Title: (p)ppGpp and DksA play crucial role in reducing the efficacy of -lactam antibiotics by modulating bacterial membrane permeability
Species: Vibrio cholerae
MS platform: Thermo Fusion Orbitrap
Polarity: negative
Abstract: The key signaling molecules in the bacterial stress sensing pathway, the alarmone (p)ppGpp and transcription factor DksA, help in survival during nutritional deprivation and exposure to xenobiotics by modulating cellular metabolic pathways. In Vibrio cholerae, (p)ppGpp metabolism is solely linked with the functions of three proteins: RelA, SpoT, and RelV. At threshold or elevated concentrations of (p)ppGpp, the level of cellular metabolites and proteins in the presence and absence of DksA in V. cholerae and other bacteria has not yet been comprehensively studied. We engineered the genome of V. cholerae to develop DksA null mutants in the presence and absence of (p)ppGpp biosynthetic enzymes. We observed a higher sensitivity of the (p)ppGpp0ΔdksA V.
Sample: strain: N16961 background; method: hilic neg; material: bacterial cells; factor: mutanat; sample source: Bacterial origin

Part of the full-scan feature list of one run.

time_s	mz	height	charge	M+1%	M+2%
205	326.752	5.7e3	-	-	-
205	637.527	4.5e3	-	-	-
207	325.032	1.0e4	-	-	-
207	127.076	8.9e3	-	-	-
207	141.092	8.6e3	-	-	-
207	564.801	8.2e3	-	-	-
207	507.581	6.9e3	-	-	-
207	583.511	6.7e3	-	-	-
207	221.843	6.4e3	-	-	-
207	260.851	5.9e3	-	-	-
207	292.115	5.9e3	-	-	-
207	474.895	5.5e3	-	-	-
207	713.457	5.5e3	-	-	-
207	350.797	5.2e3	-	-	-
207	780.288	4.9e3	-	-	-
209	259.816	2.3e4	-	-	-
209	162.842	2.1e4	-	-	-
209	450.916	9.6e3	-	-	-
209	269.078	9.5e3	-	-	-
209	391.021	9.1e3	-	-	-
209	378.980	8.8e3	-	-	-
209	406.950	6.9e3	-	-	-
209	157.908	6.2e3	-	-	-
209	697.483	5.8e3	-	-	-
209	185.057	5.2e3	-	-	-
209	621.553	5.2e3	-	-	-
209	491.659	5.1e3	-	-	-
209	623.550	4.8e3	-	-	-
209	173.118	4.8e3	-	-	-
209	202.960	4.8e3	-	-	-
209	206.163	4.8e3	-	-	-
211	164.839	2.2e4	-	-	-
211	343.004	1.5e4	-	-	-
211	182.930	1.1e4	-	-	-
211	397.080	9.4e3	-	-	-
211	155.911	8.1e3	-	-	-
211	489.661	6.5e3	-	-	-
211	639.524	5.9e3	-	-	-
211	169.087	5.7e3	-	-	-
211	695.485	5.6e3	-	-	-
211	139.015	5.3e3	-	-	-
211	70.946	4.8e3	-	-	-
211	270.791	4.6e3	-	-	-
211	145.112	4.6e3	-	-	-
211	161.842	4.4e3	-	-	-
212	149.045	4.0e4	-	-	-
212	152.035	3.5e4	-	-	-
212	351.035	1.6e4	-	-	-
212	268.071	1.2e4	-	-	-
212	490.869	1.2e4	-	-	-
212	488.871	1.1e4	-	-	-
212	357.719	1.0e4	-	-	-
212	152.996	9.6e3	-	-	-
212	380.889	8.3e3	-	-	-
212	189.861	7.0e3	-	-	-
212	452.609	6.5e3	-	-	-
212	187.861	6.4e3	-	-	-
212	184.927	5.7e3	-	-	-
212	265.866	5.7e3	-	-	-
214	157.123	5.7e4	1	12	-
214	370.235	5.3e4	1	19	-
214	304.054	2.8e4	-	-	-
214	365.051	1.6e4	-	-	-
214	416.936	1.2e4	-	-	-
214	192.034	8.4e3	-	-	-
214	166.835	8.4e3	-	-	-
214	448.614	5.5e3	-	-	-
214	387.275	5.4e3	-	-	-
214	241.181	5.0e3	-	-	-
214	111.009	5.0e3	-	-	-
214	164.035	4.7e3	-	-	-
214	240.952	4.4e3	-	-	-
216	348.054	4.7e4	-	-	-
216	341.006	3.9e4	1	13	-
216	330.069	2.6e4	-	-	-
216	414.939	1.9e4	-	-	-
216	376.983	1.4e4	-	-	-
216	452.913	9.4e3	-	-	-
216	209.949	7.3e3	-	-	-
216	118.041	6.0e3	-	-	-
216	136.863	5.3e3	-	-	-
216	376.799	4.9e3	-	-	-
216	72.009	4.5e3	-	-	-
218	247.170	4.4e4	-	-	-
218	359.125	2.4e4	-	-	-
218	188.093	2.2e4	-	-	-
218	243.135	1.7e4	-	-	-
218	151.026	8.2e3	-	-	-
218	398.965	7.1e3	-	-	-
218	135.012	6.5e3	-	-	-
218	263.890	5.7e3	-	-	-
218	316.728	5.2e3	-	-	-
219	357.001	2.1e4	-	-	-
219	319.045	8.7e3	-	-	-
219	358.998	8.0e3	-	-	-
219	215.033	7.6e3	-	-	-
219	148.941	7.4e3	-	-	-
219	224.166	6.2e3	-	-	-
221	231.135	1.8e4	-	-	-
221	312.077	9.1e3	-	-	-
221	341.027	7.9e3	-	-	-
221	372.099	7.8e3	-	-	-
221	298.911	5.0e3	-	-	-
221	267.233	5.0e3	-	-	-
223	218.030	1.1e4	-	-	-
223	317.965	6.7e3	-	-	-
223	349.057	6.4e3	-	-	-
223	562.861	6.2e3	-	-	-
223	360.903	6.2e3	-	-	-
223	92.025	5.5e3	-	-	-
225	129.092	3.3e4	-	-	-
225	350.051	1.7e4	-	-	-
225	301.936	1.1e4	-	-	-
225	709.539	7.8e3	-	-	-
225	173.004	7.6e3	-	-	-
225	232.045	6.4e3	-	-	-
226	335.881	5.5e4	-	-	-
226	333.884	5.2e4	-	-	-
226	232.083	3.7e4	-	-	-
226	243.978	2.9e4	-	-	-
226	319.907	2.9e4	-	-	-
226	337.879	2.5e4	-	-	-
226	151.039	2.0e4	-	-	-
226	121.944	1.7e4	-	-	-
226	321.904	1.4e4	-	-	-
226	208.048	1.2e4	-	-	-
226	362.084	1.0e4	-	-	-
226	707.542	9.4e3	-	-	-
226	521.702	8.5e3	-	-	-
226	631.612	8.1e3	-	-	-
226	382.886	7.6e3	-	-	-
226	558.866	7.3e3	-	-	-
226	483.746	7.0e3	-	-	-
226	710.726	6.2e3	-	-	-
226	435.646	6.1e3	-	-	-
226	302.066	5.2e3	-	-	-
226	411.811	4.5e3	-	-	-
228	261.949	2.5e4	-	-	-
228	248.019	2.0e4	-	-	-
228	266.090	1.4e4	-	-	-
228	336.159	1.3e4	-	-	-
228	182.032	1.1e4	-	-	-
228	705.545	7.6e3	-	-	-
228	449.767	6.8e3	-	-	-
228	544.890	6.0e3	-	-	-
228	431.796	5.4e3	-	-	-
230	299.905	3.7e4	-	-	-
230	719.487	2.3e4	-	-	-
230	208.001	1.9e4	-	-	-
230	307.936	1.7e4	-	-	-
230	229.048	1.0e4	-	-	-
230	301.902	9.2e3	-	-	-
230	691.567	8.9e3	-	-	-
230	633.609	8.2e3	-	-	-
230	373.837	7.6e3	-	-	-
230	209.998	7.1e3	-	-	-
230	173.045	7.0e3	-	-	-
230	615.638	6.8e3	-	-	-
230	693.565	6.4e3	-	-	-
230	196.048	6.3e3	-	-	-
230	689.571	6.1e3	-	-	-
230	453.229	6.0e3	-	-	-
230	523.700	5.9e3	-	-	-
230	211.134	4.6e3	-	-	-
232	188.016	4.0e4	-	-	-
232	259.952	3.2e4	-	-	-
232	317.910	3.0e4	-	-	-
232	193.072	1.9e4	-	-	-
232	245.975	1.7e4	-	-	-
232	283.931	1.2e4	-	-	-
232	560.864	9.5e3	-	-	-
232	409.814	8.7e3	-	-	-
232	93.034	8.2e3	-	-	-
232	557.679	7.1e3	-	-	-
232	309.934	6.8e3	-	-	-
232	470.580	6.1e3	-	-	-
232	619.632	5.6e3	-	-	-
232	708.729	5.4e3	-	-	-
232	291.962	4.9e3	-	-	-
234	223.975	5.0e4	1	12	35
234	297.907	4.9e4	-	-	-
234	281.934	1.6e4	-	-	-
234	213.038	7.9e3	-	-	-
234	138.042	7.2e3	-	-	-
234	175.072	5.6e3	-	-	-
234	215.104	5.5e3	-	-	-
234	107.036	5.4e3	-	-	-
234	407.817	5.0e3	-	-	-
234	161.842	4.9e3	-	-	-
234	671.565	4.6e3	-	-	-
235	135.921	5.4e4	-	-	-
235	234.004	2.8e4	-	-	-
235	181.048	2.6e4	-	-	-
235	162.940	1.3e4	-	-	-
235	356.219	1.1e4	-	-	-
235	371.840	9.2e3	-	-	-
235	303.933	7.6e3	-	-	-
235	447.770	6.7e3	-	-	-
235	617.635	6.1e3	-	-	-
235	158.046	5.8e3	-	-	-
235	445.773	5.8e3	-	-	-
235	345.739	5.3e3	-	-	-
237	241.217	2.7e4	-	-	-
237	268.793	1.4e4	-	-	-
237	483.319	1.2e4	-	-	-
237	236.079	7.3e3	-	-	-
237	310.898	7.3e3	-	-	-
237	145.950	6.9e3	-	-	-
237	559.676	6.5e3	-	-	-
237	248.078	5.2e3	-	-	-
239	130.957	1.3e4	-	-	-
239	180.016	1.3e4	-	-	-
239	433.649	6.7e3	-	-	-
239	286.854	6.6e3	-	-	-
239	417.675	4.5e3	-	-	-
241	187.072	3.5e4	-	-	-
241	250.973	2.0e4	-	-	-
241	276.825	1.3e4	-	-	-
241	348.925	7.2e3	-	-	-
241	95.025	6.3e3	-	-	-
241	284.895	6.3e3	-	-	-
241	468.248	6.2e3	-	-	-
241	226.937	5.6e3	-	-	-
241	142.062	4.9e3	-	-	-
241	262.976	4.5e3	-	-	-
242	211.001	2.8e4	-	-	-
242	146.966	2.5e4	-	-	-
242	285.783	1.0e4	-	-	-
242	154.037	7.5e3	-	-	-
242	374.802	7.4e3	-	-	-
242	163.061	7.3e3	-	-	-
242	341.745	6.2e3	-	-	-
242	350.758	5.1e3	-	-	-
242	324.906	5.0e3	-	-	-
242	216.908	4.6e3	-	-	-
244	132.946	4.8e4	-	-	-
244	116.972	2.2e4	-	-	-
244	164.839	1.9e4	-	-	-
244	166.051	1.6e4	-	-	-
244	266.796	1.3e4	-	-	-
244	300.869	1.3e4	-	-	-
244	346.928	8.0e3	-	-	-
244	270.791	6.7e3	-	-	-
244	384.831	5.8e3	-	-	-
244	489.661	5.4e3	-	-	-
244	968.141	5.3e3	-	-	-
244	194.082	4.6e3	-	-	-
246	144.066	2.5e4	-	-	-
246	359.716	1.3e4	-	-	-
246	173.012	1.0e4	-	-	-
246	292.838	1.0e4	-	-	-
246	282.809	8.1e3	-	-	-
246	166.835	8.0e3	-	-	-
246	280.812	7.8e3	-	-	-
246	762.317	6.5e3	-	-	-
246	487.664	6.1e3	-	-	-
246	356.742	5.7e3	-	-	-
246	364.773	5.4e3	-	-	-
246	102.064	5.2e3	-	-	-
246	296.760	4.8e3	-	-	-
248	177.092	1.1e4	-	-	-
248	122.033	8.9e3	-	-	-
248	366.770	8.4e3	-	-	-
248	340.729	7.8e3	-	-	-
248	167.877	7.2e3	-	-	-
248	400.836	6.4e3	-	-	-
248	390.295	5.9e3	-	-	-
248	298.757	5.9e3	-	-	-
248	254.968	5.0e3	-	-	-
250	257.151	3.1e4	-	-	-
250	137.918	1.7e4	-	-	-
250	262.018	1.1e4	-	-	-
250	342.726	1.0e4	-	-	-
250	277.992	9.0e3	-	-	-
250	352.794	6.3e3	-	-	-
250	128.999	5.9e3	-	-	-
250	493.604	5.7e3	-	-	-
250	502.657	5.6e3	-	-	-
251	102.957	3.0e4	-	-	-
251	178.044	1.7e4	-	-	-
251	185.057	1.0e4	-	-	-
251	104.954	1.0e4	-	-	-
251	258.146	7.5e3	-	-	-
251	302.867	7.1e3	-	-	-
251	697.483	6.2e3	-	-	-
251	748.340	6.0e3	-	-	-
251	197.155	5.4e3	-	-	-
251	192.959	5.4e3	-	-	-
251	522.548	4.8e3	-	-	-
251	265.866	4.4e3	-	-	-
253	199.072	3.0e4	-	-	-
253	120.928	2.6e4	-	-	-
253	134.943	1.7e4	-	-	-
253	173.057	1.5e4	-	-	-
253	278.055	9.9e3	-	-	-
253	252.970	8.5e3	-	-	-
253	314.731	8.4e3	-	-	-
253	219.845	7.8e3	-	-	-
253	252.819	7.3e3	-	-	-
253	312.734	6.0e3	-	-	-
253	324.914	5.7e3	-	-	-
253	120.929	5.6e3	-	-	-
253	238.801	5.4e3	-	-	-
253	416.848	5.1e3	-	-	-
253	189.861	5.0e3	-	-	-
253	156.066	4.9e3	-	-	-
253	491.659	4.8e3	-	-	-
253	157.908	4.7e3	-	-	-
255	234.999	1.3e4	-	-	-
255	242.078	1.2e4	-	-	-
255	290.841	1.1e4	-	-	-
255	278.822	9.5e3	-	-	-
255	166.836	5.9e3	-	-	-
255	110.025	5.7e3	-	-	-
255	261.002	4.4e3	-	-	-
255	163.076	4.4e3	-	-	-
257	244.066	1.0e4	-	-	-
257	118.969	9.9e3	-	-	-
257	376.799	6.7e3	-	-	-
257	326.752	6.7e3	-	-	-
257	135.050	6.2e3	-	-	-
257	274.867	5.5e3	-	-	-
257	491.607	5.4e3	-	-	-
257	352.755	5.3e3	-	-	-
257	388.664	5.3e3	-	-	-
257	216.908	5.1e3	-	-	-
257	414.851	4.5e3	-	-	-
258	219.979	1.5e4	-	-	-
258	144.045	1.1e4	-	-	-
258	204.005	1.1e4	-	-	-
258	108.021	9.2e3	-	-	-
258	231.024	7.0e3	-	-	-
258	372.690	6.4e3	-	-	-
258	344.723	6.2e3	-	-	-
258	188.972	6.1e3	-	-	-
258	213.880	6.1e3	-	-	-
258	398.838	4.6e3	-	-	-
260	191.108	1.8e4	-	-	-
260	297.244	9.9e3	-	-	-
260	261.893	9.3e3	-	-	-
260	314.885	6.6e3	-	-	-
260	258.819	5.6e3	-	-	-
260	169.087	5.3e3	-	-	-
260	121.039	5.3e3	-	-	-
262	283.786	1.1e4	-	-	-
262	294.179	1.1e4	-	-	-
262	276.864	6.8e3	-	-	-
262	125.929	5.8e3	-	-	-
262	256.822	4.8e3	-	-	-
264	151.061	1.9e4	-	-	-
264	343.742	8.0e3	-	-	-
264	470.580	6.9e3	-	-	-
264	260.851	6.0e3	-	-	-
264	225.088	5.6e3	-	-	-
264	637.527	5.5e3	-	-	-
264	316.728	5.0e3	-	-	-
264	287.781	5.0e3	-	-	-
264	278.862	4.7e3	-	-	-
264	711.460	4.6e3	-	-	-
265	370.235	2.1e4	-	-	-
265	542.515	1.6e4	-	-	-
265	187.038	1.2e4	-	-	-
265	244.982	9.3e3	-	-	-
265	246.073	9.0e3	-	-	-
265	153.030	8.2e3	-	-	-
265	780.287	7.2e3	-	-	-
265	670.414	6.8e3	-	-	-
265	526.542	6.8e3	-	-	-
265	300.086	6.5e3	-	-	-
265	376.679	6.1e3	-	-	-
265	695.485	5.7e3	-	-	-
265	374.682	5.7e3	-	-	-
265	384.883	5.4e3	-	-	-
265	396.647	5.4e3	-	-	-
265	141.056	5.3e3	-	-	-
265	956.161	5.1e3	-	-	-
265	170.024	5.0e3	-	-	-
265	160.935	4.5e3	-	-	-
267	359.125	2.8e4	-	-	-
267	970.137	1.0e4	-	-	-
267	185.045	8.5e3	-	-	-
267	448.614	8.1e3	-	-	-
267	298.752	7.4e3	-	-	-
267	250.822	5.8e3	-	-	-
267	189.035	5.5e3	-	-	-
267	267.233	5.2e3	-	-	-
267	285.271	4.9e3	-	-	-
269	173.082	4.1e4	-	-	-
269	165.023	3.3e4	-	-	-
269	161.045	2.5e4	-	-	-
269	178.952	1.1e4	-	-	-
269	206.067	7.7e3	-	-	-
269	766.311	7.7e3	-	-	-
269	452.609	7.1e3	-	-	-
269	992.103	6.7e3	-	-	-
269	984.114	6.3e3	-	-	-
269	240.798	5.7e3	-	-	-
269	343.000	5.5e3	-	-	-
269	178.943	5.0e3	-	-	-
269	102.064	4.9e3	-	-	-
